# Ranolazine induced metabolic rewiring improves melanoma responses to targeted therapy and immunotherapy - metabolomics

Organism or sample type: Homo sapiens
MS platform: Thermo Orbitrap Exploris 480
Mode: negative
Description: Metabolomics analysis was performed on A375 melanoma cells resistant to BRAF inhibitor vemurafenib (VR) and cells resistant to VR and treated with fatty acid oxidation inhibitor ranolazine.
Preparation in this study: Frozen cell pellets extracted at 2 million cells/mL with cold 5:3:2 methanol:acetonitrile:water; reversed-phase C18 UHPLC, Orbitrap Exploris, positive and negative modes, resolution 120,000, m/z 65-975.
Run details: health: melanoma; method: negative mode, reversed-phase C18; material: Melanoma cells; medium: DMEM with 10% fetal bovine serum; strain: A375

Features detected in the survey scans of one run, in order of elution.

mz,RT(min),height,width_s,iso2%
442.266,2.36,6.0e4,4,-
287.114,2.36,5.9e4,2,-
158.127,2.36,5.6e4,1,-
629.003,2.36,1.6e5,1,-
166.994,2.36,1.6e5,17,-
848.544,2.36,7.5e4,7,-
78.986,2.36,7.0e4,6,-
85.030,2.36,6.1e4,4,-
116.926,2.37,1.4e5,2,-
112.955,2.37,6.7e4,6,-
200.174,2.37,6.1e4,2,-
101.061,2.37,5.0e4,2,-
98.171,2.37,4.0e5,1,-
423.074,2.37,1.1e5,1,-
345.168,2.37,8.8e4,11,-
217.854,2.37,5.0e4,2,-
845.537,2.38,3.6e5,2,-
95.280,2.38,2.6e5,2,-
71.014,2.38,2.0e5,28,-
283.228,2.38,2.0e5,3,-
403.270,2.38,1.9e5,2,-
97.328,2.38,1.8e5,2,-
401.141,2.38,1.6e5,8,-
285.244,2.38,1.5e5,4,-
408.269,2.38,1.4e5,4,-
95.392,2.38,1.2e5,2,-
363.185,2.38,6.9e4,4,-
389.255,2.38,6.9e4,2,-
279.127,2.38,5.8e4,4,-
98.283,2.38,5.4e5,2,-
795.518,2.38,4.1e5,3,-
673.482,2.38,2.1e5,13,-
871.551,2.38,1.6e5,2,-
773.534,2.38,1.4e5,12,-
887.548,2.38,1.4e5,2,-
413.291,2.38,1.3e5,1,-
469.293,2.38,1.2e5,11,-
645.450,2.38,1.2e5,4,-
98.394,2.38,1.2e5,3,-
761.534,2.38,1.1e5,12,-
86.173,2.38,1.0e5,8,-
888.568,2.38,9.7e4,6,-
485.271,2.38,8.8e4,3,-
389.336,2.38,7.2e4,8,-
569.329,2.38,7.0e4,2,-
220.886,2.38,6.3e4,2,-
679.024,2.38,6.3e4,2,-
201.958,2.38,6.2e4,5,-
389.345,2.38,5.2e4,2,-
409.273,2.38,2.9e5,5,-
427.306,2.38,1.3e5,2,-
411.270,2.38,8.8e4,5,-
134.865,2.38,8.3e4,11,-
965.538,2.38,7.2e4,3,-
365.246,2.38,7.1e4,4,-
409.263,2.38,7.0e4,2,-
526.204,2.38,6.8e4,3,-
309.174,2.39,9.1e4,6,-
367.270,2.39,9.0e4,8,-
586.532,2.39,8.2e4,8,-
611.329,2.39,7.8e4,2,-
867.540,2.39,6.0e4,3,-
392.291,2.39,5.1e4,4,-
180.034,2.39,3.8e5,9,-
665.440,2.39,3.1e5,3,-
161.046,2.39,1.6e5,13,-
196.029,2.39,1.5e5,6,-
117.056,2.39,7.7e4,14,-
227.400,2.40,4.0e5,10,-
327.254,2.40,2.5e5,2,-
116.926,2.40,2.1e5,6,-
330.292,2.40,7.9e4,14,-
691.455,2.40,2.3e5,4,-
528.273,2.40,2.1e5,3,-
389.331,2.40,1.6e5,9,-
311.259,2.40,1.2e5,2,-
800.545,2.40,8.2e4,1,-
445.248,2.40,5.4e4,6,-
393.286,2.40,5.2e4,7,-
269.212,2.41,6.8e5,3,-
599.508,2.41,1.4e5,3,-
84.009,2.41,1.0e5,7,-
666.444,2.41,9.4e4,3,-
143.035,2.41,7.9e4,4,-
259.013,2.41,6.3e4,5,-
375.309,2.41,6.2e4,2,-
429.214,2.41,3.3e5,4,-
171.067,2.41,2.1e5,2,-
84.028,2.41,1.2e5,5,-
699.497,2.41,1.2e5,11,-
133.992,2.41,9.3e4,7,-
418.289,2.41,8.0e4,5,-
507.191,2.41,7.9e4,5,-
455.268,2.41,6.3e4,2,-
149.995,2.41,5.7e4,10,-
308.198,2.42,7.6e4,2,-
563.249,2.42,6.8e4,20,-
113.024,2.42,6.3e4,5,-
450.271,2.42,5.6e4,1,-
369.259,2.42,5.6e4,4,-
